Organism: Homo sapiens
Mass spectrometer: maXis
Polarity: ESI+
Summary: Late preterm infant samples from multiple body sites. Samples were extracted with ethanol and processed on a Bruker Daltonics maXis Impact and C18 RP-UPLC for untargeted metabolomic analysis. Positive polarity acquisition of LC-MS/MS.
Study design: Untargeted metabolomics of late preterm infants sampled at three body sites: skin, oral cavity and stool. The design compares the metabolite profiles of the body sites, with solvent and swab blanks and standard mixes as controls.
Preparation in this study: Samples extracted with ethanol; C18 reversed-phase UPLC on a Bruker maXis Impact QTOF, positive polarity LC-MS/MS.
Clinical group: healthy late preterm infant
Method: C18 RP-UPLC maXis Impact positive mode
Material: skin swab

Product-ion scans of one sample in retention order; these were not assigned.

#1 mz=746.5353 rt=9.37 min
mz: [117.093, 157.106, 175.135, 186.126, 233.177, 313.201, 331.212, 389.256, 447.298, 505.341, 563.383, 621.424, 679.464, 737.509]
intensity: [945, 372, 765, 372, 428, 396, 355, 914, 979, 999, 874, 772, 486, 473]

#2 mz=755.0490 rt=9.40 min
mz: [115.076, 117.093, 175.136, 186.124, 313.201, 371.243, 387.237, 389.257, 447.299, 505.345, 563.382, 621.424, 679.468, 737.508]
intensity: [521, 749, 587, 571, 282, 274, 291, 854, 999, 649, 801, 739, 622, 519]

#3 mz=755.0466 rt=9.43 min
mz: [115.078, 117.092, 175.135, 186.125, 233.179, 313.195, 331.213, 389.255, 447.297, 505.336, 563.388, 621.424, 679.470, 737.508]
intensity: [378, 999, 457, 500, 279, 280, 311, 679, 837, 803, 744, 841, 387, 663]

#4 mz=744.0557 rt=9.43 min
mz: [115.076, 117.092, 157.105, 175.134, 186.127, 389.255, 445.283, 447.299, 505.342, 563.384, 621.427, 679.467, 737.509, 742.503]
intensity: [719, 865, 378, 595, 349, 839, 453, 999, 796, 836, 597, 667, 410, 649]

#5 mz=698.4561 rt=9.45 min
mz: [81.073, 87.046, 337.109, 384.326, 675.444, 675.956, 695.404, 698.459]
intensity: [31, 37, 47, 65, 51, 42, 33, 999]

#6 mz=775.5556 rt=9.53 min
mz: [99.083, 117.093, 157.124, 175.135, 233.177, 313.201, 331.211, 389.255, 447.298, 505.341, 563.383, 621.423, 679.468, 737.513]
intensity: [289, 791, 312, 522, 375, 358, 275, 702, 999, 798, 629, 567, 413, 260]

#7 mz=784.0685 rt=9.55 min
mz: [115.078, 117.093, 157.106, 175.134, 233.178, 389.257, 390.258, 447.297, 505.342, 506.343, 563.383, 621.419, 679.466, 737.509]
intensity: [347, 595, 288, 618, 425, 840, 285, 999, 843, 295, 820, 690, 478, 483]

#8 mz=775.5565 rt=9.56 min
mz: [117.092, 157.107, 157.121, 175.134, 186.125, 233.178, 389.255, 447.298, 505.340, 506.346, 563.383, 621.422, 679.467, 737.508]
intensity: [861, 329, 283, 654, 276, 353, 868, 999, 779, 268, 664, 607, 588, 490]

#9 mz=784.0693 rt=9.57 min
mz: [117.093, 175.135, 186.126, 215.146, 389.255, 447.298, 505.344, 563.384, 564.383, 621.429, 622.425, 679.470, 680.467, 737.512]
intensity: [539, 632, 583, 233, 634, 999, 699, 672, 269, 613, 293, 480, 251, 547]

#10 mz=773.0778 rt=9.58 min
mz: [117.093, 157.106, 157.123, 175.135, 186.126, 233.178, 331.213, 389.255, 447.300, 505.342, 563.383, 621.425, 679.465, 737.512]
intensity: [720, 327, 370, 575, 391, 335, 352, 901, 999, 957, 786, 797, 617, 398]

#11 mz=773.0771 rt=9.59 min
mz: [115.076, 117.092, 175.135, 186.126, 233.178, 313.200, 331.213, 389.254, 447.297, 505.339, 563.383, 621.424, 679.468, 737.508]
intensity: [375, 811, 531, 342, 284, 323, 313, 854, 999, 900, 774, 712, 582, 441]

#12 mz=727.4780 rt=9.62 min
mz: [101.061, 337.102, 704.459, 704.982, 727.480]
intensity: [47, 39, 64, 49, 999]

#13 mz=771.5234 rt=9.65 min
mz: [115.077, 117.092, 175.134, 233.176, 389.252, 445.282, 447.296, 505.341, 561.364, 563.384, 621.422, 679.464, 737.509, 771.523]
intensity: [274, 317, 218, 133, 274, 163, 405, 382, 140, 320, 242, 241, 186, 999]

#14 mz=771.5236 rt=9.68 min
mz: [115.077, 117.093, 175.134, 387.238, 389.253, 445.279, 447.298, 503.323, 505.341, 563.381, 621.425, 679.462, 737.511, 771.523]
intensity: [87, 100, 83, 71, 132, 49, 112, 62, 131, 84, 107, 93, 63, 999]

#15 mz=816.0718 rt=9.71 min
mz: [115.077, 175.127, 337.110, 389.259, 447.299, 505.341, 525.355, 563.382, 621.418, 679.470, 737.503, 814.451, 814.559, 816.069]
intensity: [13, 16, 28, 24, 30, 21, 15, 17, 17, 13, 21, 12, 40, 999]

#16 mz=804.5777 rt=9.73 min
mz: [99.083, 117.093, 157.106, 175.136, 186.126, 233.176, 389.254, 447.298, 505.338, 563.380, 621.425, 679.466, 737.509, 795.548]
intensity: [315, 751, 307, 546, 546, 322, 828, 999, 996, 709, 837, 605, 479, 443]

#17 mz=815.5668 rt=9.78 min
mz: [115.077, 117.093, 157.107, 175.135, 186.126, 389.255, 447.298, 505.341, 563.384, 621.425, 679.465, 737.509, 795.549, 815.567]
intensity: [6, 12, 7, 7, 11, 15, 16, 19, 13, 16, 11, 10, 11, 999]

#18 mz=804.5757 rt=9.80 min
mz: [115.077, 117.092, 157.105, 157.122, 175.134, 186.126, 389.255, 447.297, 505.339, 563.381, 621.425, 679.465, 737.510, 795.549]
intensity: [513, 779, 424, 386, 672, 457, 943, 999, 957, 864, 847, 637, 549, 427]

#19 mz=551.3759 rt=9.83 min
mz: [174.073, 175.072, 203.094, 205.092, 209.021, 232.114, 247.049, 249.064, 251.057, 262.142, 305.096, 307.106, 505.339, 551.375]
intensity: [123, 48, 65, 42, 42, 61, 52, 129, 44, 53, 51, 62, 43, 999]

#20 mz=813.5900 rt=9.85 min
mz: [117.094, 157.106, 157.122, 186.126, 337.106, 389.256, 447.300, 505.340, 563.380, 621.421, 679.468, 680.473, 737.513, 795.537]
intensity: [491, 433, 406, 394, 683, 713, 718, 999, 482, 789, 692, 365, 433, 461]

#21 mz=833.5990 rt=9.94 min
mz: [115.078, 117.093, 175.134, 186.125, 233.176, 389.255, 447.298, 505.341, 563.381, 621.424, 679.466, 737.507, 738.512, 795.556]
intensity: [443, 999, 776, 641, 504, 872, 967, 949, 952, 771, 695, 570, 379, 396]

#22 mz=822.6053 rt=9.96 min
mz: [79.066, 87.045, 99.082, 108.087, 115.076, 117.092, 118.096, 137.108, 157.125, 166.129, 175.135, 176.138, 233.175, 291.218]
intensity: [89, 167, 431, 832, 471, 898, 110, 549, 442, 233, 999, 105, 494, 212]

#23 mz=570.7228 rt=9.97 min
mz: [174.075, 175.071, 203.094, 204.092, 209.033, 232.117, 247.050, 249.065, 251.063, 261.135, 365.141, 389.250, 505.344, 570.722]
intensity: [37, 24, 37, 23, 27, 26, 23, 39, 18, 18, 19, 19, 23, 999]

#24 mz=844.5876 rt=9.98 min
mz: [99.081, 117.090, 157.106, 175.136, 186.126, 233.179, 389.255, 447.297, 505.337, 563.381, 621.422, 679.465, 737.500, 844.587]
intensity: [9, 14, 13, 8, 12, 8, 11, 18, 22, 17, 12, 16, 11, 999]

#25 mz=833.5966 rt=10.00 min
mz: [115.077, 117.092, 157.106, 175.134, 186.125, 233.177, 389.255, 447.296, 505.338, 563.382, 621.425, 679.467, 737.508, 795.553]
intensity: [418, 933, 411, 728, 473, 438, 747, 999, 859, 863, 847, 720, 641, 517]

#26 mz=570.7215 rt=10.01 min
mz: [155.081, 174.075, 175.070, 203.095, 204.089, 232.114, 247.049, 249.065, 261.136, 365.145, 447.297, 539.283, 563.381, 570.722]
intensity: [23, 36, 28, 24, 28, 32, 15, 26, 17, 17, 15, 14, 18, 999]

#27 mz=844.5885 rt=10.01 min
mz: [117.093, 175.136, 186.126, 233.177, 389.255, 447.294, 505.343, 563.382, 621.423, 679.474, 680.471, 737.506, 795.541, 844.586]
intensity: [13, 13, 12, 12, 13, 28, 19, 15, 17, 16, 12, 14, 12, 999]

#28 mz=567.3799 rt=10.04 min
mz: [117.093, 174.073, 175.069, 175.135, 203.093, 204.091, 232.116, 249.066, 261.139, 282.282, 299.311, 310.313, 365.142, 390.259]
intensity: [275, 999, 473, 297, 718, 365, 666, 488, 470, 500, 269, 488, 277, 309]

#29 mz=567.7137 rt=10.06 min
mz: [117.093, 174.072, 175.068, 203.095, 232.114, 233.116, 249.063, 261.135, 282.282, 310.310, 380.748, 389.254, 447.292, 563.380]
intensity: [682, 614, 530, 734, 912, 378, 892, 417, 999, 960, 298, 362, 320, 284]

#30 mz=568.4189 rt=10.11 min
mz: [87.045, 115.077, 117.092, 155.083, 157.123, 174.072, 175.134, 176.139, 203.095, 204.091, 232.116, 233.179, 282.283, 310.308]
intensity: [227, 308, 999, 227, 336, 372, 333, 241, 325, 260, 313, 325, 812, 369]
